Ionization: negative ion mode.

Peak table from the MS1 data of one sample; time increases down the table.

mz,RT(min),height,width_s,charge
245.859,11.77,3.0e0,10,-
161.895,11.78,1.6e1,32,-
104.929,11.78,4.1e0,8,-
182.858,11.80,6.1e0,9,-
164.895,11.85,2.1e1,23,-
178.842,11.87,1.0e1,10,-
134.895,11.89,9.9e0,34,-
137.010,11.90,1.1e1,6,-
169.876,11.92,1.2e1,9,-
125.931,11.94,6.1e0,14,-
160.896,11.95,2.1e1,9,-
142.887,11.97,1.6e1,26,-
102.930,11.97,5.7e0,13,-
318.747,11.99,5.1e0,6,-
337.208,12.02,1.4e1,11,-
178.847,12.02,8.1e0,8,-
174.869,12.04,1.3e1,7,-
137.009,12.04,1.3e1,16,-
265.150,12.04,1.2e1,7,-
143.897,12.04,1.1e1,12,-
199.853,12.04,6.1e0,16,-
485.285,12.07,1.8e1,5,-
138.891,12.07,4.1e0,6,-
174.862,12.09,1.0e1,10,-
180.840,12.09,8.1e0,11,-
140.901,12.11,1.0e1,20,-
204.886,12.11,5.1e0,8,-
161.892,12.18,2.2e1,14,-
485.292,12.19,2.2e1,7,-
143.901,12.21,9.1e0,10,-
101.932,12.21,7.1e0,9,-
101.969,12.21,6.1e0,19,-
169.880,12.23,8.1e0,20,-
118.930,12.24,6.5e0,7,-
144.891,12.26,1.7e1,30,-
144.924,12.26,1.0e1,27,-
496.738,12.26,5.1e0,12,-
146.895,12.30,1.9e1,13,-
112.988,12.30,1.3e1,9,-
265.152,12.30,6.1e0,9,-
